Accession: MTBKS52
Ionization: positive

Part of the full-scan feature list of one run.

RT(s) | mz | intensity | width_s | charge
1036 | 576.496 | 7.1e1 | 27 | -
1036 | 624.592 | 6.3e1 | 5 | -
1036 | 702.618 | 6.0e1 | 4 | -
1037 | 750.457 | 3.7e2 | 7 | 1
1037 | 709.454 | 7.8e1 | 5 | -
1037 | 763.455 | 7.6e1 | 6 | -
1038 | 685.379 | 2.1e2 | 6 | 1
1038 | 764.472 | 1.8e2 | 6 | 1
1038 | 708.453 | 1.4e2 | 7 | 1
1038 | 265.956 | 9.2e1 | 5 | -
1038 | 763.444 | 8.7e1 | 5 | -
1038 | 690.603 | 7.1e1 | 6 | -
1038 | 694.440 | 6.9e1 | 4 | -
1038 | 648.582 | 9.2e1 | 8 | -
1038 | 596.554 | 8.6e1 | 4 | -
1038 | 540.497 | 6.0e1 | 6 | -
1039 | 399.287 | 8.3e1 | 11 | -
1039 | 674.595 | 6.9e1 | 5 | 1
1039 | 607.547 | 6.5e1 | 10 | -
1039 | 638.584 | 7.8e1 | 8 | -
1039 | 706.644 | 5.8e1 | 12 | -
1040 | 618.536 | 1.0e2 | 15 | -
1040 | 630.533 | 9.6e1 | 10 | -
1040 | 632.551 | 9.4e1 | 6 | -
1040 | 648.585 | 8.1e1 | 3 | -
1040 | 568.530 | 7.1e1 | 27 | -
1040 | 652.598 | 6.3e1 | 4 | -
1040 | 688.603 | 6.0e1 | 9 | -
1040 | 580.531 | 1.0e2 | 23 | -
1040 | 158.964 | 8.9e1 | 24 | -
1040 | 576.503 | 7.0e1 | 9 | -
1041 | 608.555 | 1.0e2 | 10 | -
1041 | 594.538 | 9.6e1 | 6 | -
1041 | 618.544 | 8.7e1 | 13 | -
1041 | 582.542 | 7.8e1 | 26 | -
1041 | 591.505 | 5.8e1 | 5 | -
1042 | 621.383 | 4.5e2 | 16 | 1
1042 | 616.518 | 7.4e1 | 19 | -
1042 | 633.553 | 6.9e1 | 17 | -
1042 | 624.576 | 6.8e1 | 3 | -
1042 | 605.526 | 6.3e1 | 21 | -
1042 | 538.493 | 5.9e1 | 28 | -
1042 | 637.586 | 5.9e1 | 6 | -
1043 | 686.446 | 5.8e1 | 5 | -
1043 | 609.552 | 6.1e1 | 4 | -
1044 | 265.955 | 9.8e1 | 6 | -
1044 | 578.519 | 8.4e1 | 11 | -
1044 | 666.611 | 6.4e1 | 7 | -
1044 | 596.559 | 7.3e1 | 6 | -
1045 | 650.596 | 9.3e1 | 19 | -
1045 | 632.553 | 8.9e1 | 8 | -
1045 | 594.547 | 9.0e1 | 6 | -
1045 | 624.586 | 6.8e1 | 5 | -
1045 | 607.546 | 6.4e1 | 11 | -
1046 | 588.505 | 5.8e1 | 7 | -
1046 | 596.552 | 7.9e1 | 6 | -
1046 | 676.613 | 6.4e1 | 3 | -
1046 | 609.562 | 5.8e1 | 5 | -
1047 | 678.619 | 7.4e1 | 13 | -
1047 | 658.564 | 7.9e1 | 9 | -
1048 | 592.530 | 9.8e1 | 8 | -
1048 | 674.588 | 6.9e1 | 18 | -
1048 | 607.530 | 5.8e1 | 4 | -
1049 | 590.506 | 7.9e1 | 3 | -
1049 | 550.491 | 7.0e1 | 22 | 1
1049 | 619.543 | 6.3e1 | 4 | -
1049 | 821.466 | 2.6e2 | 13 | 1
1049 | 792.494 | 1.6e2 | 3 | -
1049 | 822.463 | 1.5e2 | 5 | 1
1049 | 731.366 | 1.0e2 | 3 | -
1049 | 566.519 | 8.4e1 | 9 | -
1049 | 662.586 | 6.7e1 | 3 | -
1050 | 797.445 | 1.6e3 | 3 | 1
1050 | 771.401 | 1.7e2 | 4 | 1
1050 | 753.343 | 6.3e1 | 3 | -
1050 | 649.578 | 6.1e1 | 6 | -
1050 | 622.566 | 1.0e2 | 8 | 1
1050 | 594.537 | 9.9e1 | 6 | -
1050 | 680.612 | 7.2e1 | 6 | -
1050 | 658.573 | 6.7e1 | 9 | -
1051 | 636.582 | 1.0e2 | 36 | -
1051 | 1021.555 | 9.2e1 | 22 | 1
1051 | 596.554 | 7.4e1 | 5 | -
1051 | 676.605 | 6.9e1 | 10 | -
1051 | 574.484 | 6.6e1 | 6 | -
1051 | 590.516 | 6.9e1 | 4 | -
1052 | 568.530 | 7.4e1 | 9 | -
1052 | 552.510 | 7.0e1 | 5 | -
1052 | 621.554 | 6.6e1 | 12 | -
1052 | 564.505 | 7.2e1 | 11 | -
1052 | 596.571 | 6.3e1 | 5 | -
1052 | 702.620 | 5.9e1 | 5 | -
1053 | 622.575 | 1.1e2 | 14 | -
1053 | 620.559 | 1.1e2 | 24 | 1
1053 | 630.530 | 8.1e1 | 13 | -
1053 | 552.501 | 7.5e1 | 12 | -
1053 | 616.512 | 6.4e1 | 4 | -
1053 | 578.511 | 8.2e1 | 10 | -
1054 | 619.542 | 6.2e1 | 4 | -
1054 | 580.533 | 8.7e1 | 15 | -
